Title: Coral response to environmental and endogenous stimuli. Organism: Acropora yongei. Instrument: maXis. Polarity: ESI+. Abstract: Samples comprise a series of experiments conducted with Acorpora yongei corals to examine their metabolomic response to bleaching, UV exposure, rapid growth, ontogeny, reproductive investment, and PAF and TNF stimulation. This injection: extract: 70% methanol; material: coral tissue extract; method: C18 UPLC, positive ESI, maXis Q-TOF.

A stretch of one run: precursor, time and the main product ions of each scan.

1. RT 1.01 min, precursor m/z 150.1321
92.0657:0.09
93.0686:0.08
95.0684:0.08
107.0762:0.10
118.0633:0.10
120.0815:0.13
133.1108:0.07
134.0954:0.19
135.1039:1.00
136.1071:0.15

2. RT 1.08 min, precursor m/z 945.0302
578.9180:0.35
638.7811:1.00
654.6014:0.51
746.6653:0.48
758.1456:0.51
773.7382:0.45
780.5012:0.30
831.8253:0.38
941.7074:0.31
942.5320:0.39

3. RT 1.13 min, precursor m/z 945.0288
335.9716:0.21
627.7078:0.48
643.7599:0.48
671.8112:0.38
679.8356:1.00
703.6614:0.34
725.7675:0.45
743.1396:0.45
827.6448:0.31
922.0444:0.55

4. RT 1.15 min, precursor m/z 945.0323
209.0843:0.31
606.2352:0.66
646.6621:0.53
685.4884:0.20
692.9493:1.00
708.8240:0.21
733.2236:0.30
849.0008:0.29
920.7373:0.23
935.7807:0.24

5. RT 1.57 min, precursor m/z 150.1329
84.9612:0.13
107.0864:0.14
118.0678:0.16
119.0756:0.15
120.0785:0.32
133.0907:0.14
134.0968:0.75
135.1041:1.00
136.1067:0.13
150.1290:0.39

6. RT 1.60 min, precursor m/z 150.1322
90.9783:0.12
91.0542:0.11
104.0499:0.10
109.0871:0.10
118.0656:0.13
134.0954:0.32
135.1035:1.00
136.1071:0.20
137.9768:0.11
148.1152:0.12

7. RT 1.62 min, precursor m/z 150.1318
106.0632:0.13
107.0740:0.08
114.9529:0.08
116.9309:0.09
120.0802:0.17
121.0893:0.09
133.0859:0.08
134.0958:0.55
135.1031:1.00
136.1057:0.11

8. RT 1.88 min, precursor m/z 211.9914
97.9573:0.18
104.9592:0.18
106.9621:0.35
124.9726:0.34
133.9798:1.00
140.9190:0.18
142.9836:0.41
159.9692:0.22
170.9422:0.22
172.9674:0.21

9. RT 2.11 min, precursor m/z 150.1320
104.0517:0.08
107.0697:0.10
116.9315:0.11
118.0697:0.09
120.0792:0.17
121.0838:0.08
134.0954:0.47
135.1032:1.00
135.1323:0.09
136.1078:0.22

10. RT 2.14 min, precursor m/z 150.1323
94.0639:0.10
106.0733:0.09
115.9492:0.07
117.0577:0.11
120.0801:0.14
121.0882:0.06
134.0950:0.50
135.1039:1.00
136.1013:0.10
143.0127:0.08

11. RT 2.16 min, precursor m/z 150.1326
105.0367:0.11
116.9319:0.10
120.0800:0.25
121.0905:0.12
122.0187:0.12
134.0960:0.40
135.1023:1.00
136.1077:0.18
136.9361:0.10
150.1298:0.19

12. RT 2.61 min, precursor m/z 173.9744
116.9299:0.18
122.9614:0.18
124.9721:0.41
126.9709:0.19
133.9768:0.30
137.9698:0.19
138.9514:0.44
150.0105:0.35
156.9609:1.00
157.9599:0.33

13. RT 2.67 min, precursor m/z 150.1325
90.9745:0.11
92.9018:0.08
119.0769:0.11
120.0784:0.15
134.0728:0.12
134.0968:0.65
135.1035:1.00
136.1031:0.10
138.0961:0.09
150.1310:0.20

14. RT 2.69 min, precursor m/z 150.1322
95.0704:0.13
116.9309:0.17
120.0785:0.18
134.0952:0.81
134.1696:0.15
134.9405:0.31
135.1033:1.00
136.1079:0.20
148.1104:0.27
150.1290:0.22

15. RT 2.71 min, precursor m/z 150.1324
94.0640:0.09
106.0652:0.10
106.9463:0.08
118.0655:0.17
118.9647:0.08
120.0818:0.15
134.0953:0.74
135.1037:1.00
136.1069:0.20
137.1085:0.08

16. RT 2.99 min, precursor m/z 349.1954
97.1011:1.00
165.0892:0.49
183.8950:0.55
213.9236:0.55
260.9111:0.64
272.8931:0.54
282.9021:0.50
290.8911:0.52
308.8591:0.48
336.9138:0.52

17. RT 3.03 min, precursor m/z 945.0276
252.0870:0.88
413.2463:0.67
509.7277:0.67
622.0220:0.84
652.7189:0.72
747.1821:1.00
747.9821:0.74
785.7364:0.66
786.0991:0.90
829.6571:0.72

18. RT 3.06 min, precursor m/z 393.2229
120.0765:0.66
149.0222:0.61
155.0019:0.69
170.9996:0.66
219.0127:0.90
222.9029:1.00
229.9824:0.96
261.8780:0.67
302.9343:0.78
312.8869:0.87

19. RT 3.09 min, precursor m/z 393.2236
199.8756:0.66
212.9234:0.77
224.9815:0.82
269.8801:0.73
292.9449:0.74
295.0948:1.00
330.1678:0.62
335.1953:0.60
343.2003:0.61
388.7868:0.74

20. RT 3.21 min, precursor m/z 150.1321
107.0740:0.11
115.0617:0.06
117.0729:0.06
118.0612:0.06
120.0818:0.15
123.0960:0.06
133.9782:0.06
134.0953:0.37
135.1038:1.00
136.1057:0.08

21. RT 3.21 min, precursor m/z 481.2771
143.1224:0.71
269.1288:0.68
286.8660:0.73
314.2295:0.86
336.3990:0.70
339.2448:0.79
346.4305:0.67
381.3552:1.00
385.8417:0.73
409.3436:0.92

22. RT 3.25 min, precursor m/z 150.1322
105.0510:0.07
107.0739:0.17
108.0833:0.07
119.0710:0.07
120.0818:0.21
132.0775:0.06
134.0960:0.57
134.9451:0.06
135.1041:1.00
136.1085:0.14

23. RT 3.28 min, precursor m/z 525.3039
251.9701:0.72
299.0566:0.70
312.9605:0.91
366.8781:0.90
385.8180:0.95
393.3127:0.92
419.3493:0.72
421.3691:0.76
421.8104:1.00
454.8208:0.78

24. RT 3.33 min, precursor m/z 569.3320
261.0702:0.64
295.1175:0.72
323.9272:0.61
354.1631:0.53
371.9043:0.64
388.8341:0.71
439.1108:1.00
477.0898:0.58
503.4702:0.71
512.0806:0.56

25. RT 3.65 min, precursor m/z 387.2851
178.1182:0.25
179.1209:0.03
182.8815:0.02
196.1333:0.02
205.1307:1.00
205.1888:0.02
206.1338:0.11
207.1464:0.02
275.8566:0.02
334.8492:0.02

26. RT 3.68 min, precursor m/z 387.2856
178.1204:0.20
179.1286:0.04
205.1307:1.00
206.1343:0.17
212.9087:0.04
244.9058:0.04
246.1563:0.04
254.1512:0.04
257.0019:0.05
310.8806:0.04

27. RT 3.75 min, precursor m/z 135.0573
88.9527:1.00
97.9599:0.67
97.9914:0.70
106.9647:0.57
108.9623:0.68
113.9627:0.76
115.9676:0.96
121.0857:0.59
124.9732:0.23
126.9701:0.34

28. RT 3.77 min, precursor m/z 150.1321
91.0541:0.05
107.0707:0.06
111.8839:0.05
118.0612:0.06
120.0795:0.10
133.0874:0.10
134.0958:0.50
135.1036:1.00
136.1089:0.10
150.1288:0.16

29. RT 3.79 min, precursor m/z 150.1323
93.0592:0.07
116.9352:0.06
117.0671:0.06
120.0818:0.12
121.0844:0.16
122.0979:0.06
134.0966:0.71
135.1047:1.00
136.1065:0.22
150.1284:0.18

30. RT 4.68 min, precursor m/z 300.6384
107.0843:0.23
199.1448:0.19
219.1128:0.18
226.0622:0.18
226.1249:0.26
229.1229:0.25
235.1215:0.22
244.1318:1.00
253.1183:0.24
253.1402:0.34

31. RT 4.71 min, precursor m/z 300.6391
140.1501:0.57
194.9194:0.56
212.9237:0.56
217.0997:0.66
244.1401:1.00
248.9307:0.54
249.9306:0.56
252.7134:0.56
259.0101:0.56
262.1424:0.93

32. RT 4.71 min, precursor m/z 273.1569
107.0859:0.89
159.0771:0.41
165.0920:0.44
189.0888:0.42
207.1237:0.43
225.1012:0.40
231.1494:0.85
235.1237:1.00
244.1317:0.39
253.1368:0.77

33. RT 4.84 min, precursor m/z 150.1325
92.0555:0.04
93.0725:0.04
120.0806:0.18
121.0851:0.04
132.0821:0.05
133.0651:0.05
134.0959:0.72
134.1187:0.04
135.1035:1.00
136.1068:0.22

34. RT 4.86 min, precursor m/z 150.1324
104.0091:0.04
107.0739:0.06
119.0536:0.03
120.0803:0.24
124.0074:0.03
134.0954:0.44
135.1034:1.00
136.1048:0.11
137.1107:0.03
140.0462:0.03

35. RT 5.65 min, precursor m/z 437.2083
123.1182:0.56
185.1279:0.56
247.1696:0.57
264.8690:0.59
312.8659:0.64
315.9396:0.70
341.1025:0.64
343.2377:1.00
354.8604:0.66
401.8609:0.57

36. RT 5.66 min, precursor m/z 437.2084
107.9676:0.35
139.0049:0.32
140.1429:0.30
207.0463:0.32
255.9410:0.34
276.8958:0.39
303.1208:1.00
308.9076:0.34
391.0626:0.35
435.2452:0.34

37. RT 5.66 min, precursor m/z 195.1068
93.0333:0.18
95.0485:0.56
96.0568:0.16
114.9551:0.17
121.0270:1.00
122.0363:0.34
122.9460:0.31
149.0540:0.17
170.9632:0.22
174.9730:0.20

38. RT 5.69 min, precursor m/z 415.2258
105.0643:0.22
107.0869:0.41
107.9675:0.18
119.0852:1.00
133.0630:0.19
135.0770:0.17
237.1021:0.17
325.9004:0.18
357.1282:0.18
411.9328:0.20

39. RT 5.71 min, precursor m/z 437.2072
157.0604:0.98
179.0694:0.82
219.1366:0.85
227.1783:0.86
230.9222:0.88
274.1146:0.94
280.8610:0.98
337.9232:1.00
388.3873:0.86
435.1998:0.89

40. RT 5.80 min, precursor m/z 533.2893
135.0091:0.85
141.0961:1.00
185.0397:0.88
232.1268:0.93
277.1404:0.81
372.2262:0.85
422.2352:0.94
425.1519:0.82
439.0934:0.93
444.8336:0.84

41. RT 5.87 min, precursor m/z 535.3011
104.1028:0.73
132.1021:1.00
179.1068:0.52
228.0611:0.51
235.0994:0.66
301.2122:0.60
336.8815:0.61
386.8789:0.53
455.8368:0.54
532.3323:0.54

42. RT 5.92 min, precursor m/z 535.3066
104.1082:1.00
132.1042:0.66
204.0732:0.42
231.1157:0.40
252.1410:0.45
290.9627:0.43
335.1338:0.40
383.3207:0.44
475.2532:0.45
518.3284:0.42

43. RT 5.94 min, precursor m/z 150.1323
94.0641:0.03
107.0700:0.03
117.0709:0.03
120.0818:0.19
121.0822:0.06
134.0956:0.72
134.9454:0.03
135.1042:1.00
136.1071:0.17
150.1286:0.25

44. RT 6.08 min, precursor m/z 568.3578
104.1069:0.28
105.1102:0.07
166.0624:0.07
184.0726:1.00
184.1137:0.06
185.0755:0.10
240.1024:0.06
265.1037:0.06
277.1409:0.06
293.1017:0.07

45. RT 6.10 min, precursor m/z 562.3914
104.1070:1.00
105.1086:0.35
132.1016:0.83
204.1158:0.36
235.1206:0.33
291.1596:0.50
375.1740:0.37
386.8590:0.35
451.9906:0.32
504.3417:0.33

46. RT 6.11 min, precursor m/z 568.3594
104.1088:0.33
135.0031:0.19
155.1085:0.20
184.0745:1.00
223.0932:0.20
240.1118:0.23
285.1245:0.23
377.2354:0.25
486.8376:0.20
551.3385:0.28

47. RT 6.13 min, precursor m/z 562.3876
123.0386:0.75
131.0868:0.80
177.0853:0.76
179.0665:0.76
209.1102:0.73
265.1862:0.75
309.1628:0.87
322.0958:0.96
507.4881:0.78
544.2532:1.00

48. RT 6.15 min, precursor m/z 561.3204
208.0955:0.72
274.8922:0.79
277.1439:0.73
279.0423:0.76
305.1341:0.77
317.1429:0.83
328.9754:0.82
345.7082:1.00
388.8416:0.84
507.8241:0.73

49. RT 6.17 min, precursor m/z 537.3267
136.9848:0.87
151.1434:0.77
208.0696:0.75
277.1704:0.82
290.3379:0.82
311.1464:0.78
334.8819:0.77
415.2917:1.00
435.2696:0.80
471.3340:0.75

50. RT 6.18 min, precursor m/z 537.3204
123.0408:0.87
221.1561:0.88
249.1381:0.96
295.1563:1.00
299.1187:0.87
323.2147:0.85
392.8393:0.87
433.0720:0.85
458.8066:0.88
535.3145:0.88

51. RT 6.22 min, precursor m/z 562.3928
104.1054:1.00
123.0850:0.29
132.0996:0.53
227.1241:0.31
243.0628:0.33
251.0928:0.32
304.0542:0.31
349.2292:0.45
393.2262:0.34
560.3282:0.38

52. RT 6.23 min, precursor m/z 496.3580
104.1071:0.63
105.1225:0.11
123.0409:0.11
184.0738:1.00
236.0124:0.11
279.1623:0.11
314.2790:0.11
370.8689:0.11
404.4621:0.14
416.2812:0.12

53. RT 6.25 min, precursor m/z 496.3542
123.0809:0.15
170.0462:0.15
171.0520:0.14
184.0736:1.00
185.0762:0.18
226.9566:0.15
341.3897:0.17
369.2234:0.14
373.8498:0.15
457.2106:0.14

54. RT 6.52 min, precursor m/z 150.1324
91.0524:0.04
107.0711:0.04
117.0688:0.03
119.0720:0.04
120.0797:0.26
121.0849:0.03
132.0778:0.03
134.0961:0.68
135.1040:1.00
136.1072:0.21

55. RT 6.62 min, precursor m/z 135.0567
99.9856:0.20
106.0634:0.17
120.0782:0.38
121.0899:1.00

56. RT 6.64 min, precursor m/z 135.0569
97.9916:0.12
106.0611:0.16
107.0740:0.14
115.0468:0.17
117.0492:0.14
118.0634:0.16
120.0795:0.17
120.9417:0.05
121.0880:1.00

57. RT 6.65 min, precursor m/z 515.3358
173.0120:0.79
179.1065:0.81
184.9816:0.79
252.8872:0.93
303.1942:0.75
305.1866:0.76
404.8103:1.00
432.3229:0.82
434.8549:0.91
476.0646:0.94

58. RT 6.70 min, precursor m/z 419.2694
129.0547:0.58
268.0926:0.58
281.1954:0.63
295.1455:0.71
326.9191:0.60
330.8929:0.80
359.2225:0.66
399.3088:0.66
403.2837:0.97
417.2472:1.00

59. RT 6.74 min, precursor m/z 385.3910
123.0805:0.08
125.0890:0.07
129.0598:0.08
180.9301:0.07
285.3543:0.08
324.3235:1.00
325.3286:0.12
327.1659:0.07
370.8839:0.07
383.2072:0.07

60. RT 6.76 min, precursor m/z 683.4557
107.9655:0.81
194.1217:0.77
241.0996:0.78
281.0942:0.84
411.2343:0.81
418.8363:0.78
451.2502:0.78
458.2272:1.00
481.2852:0.84
584.7560:0.84
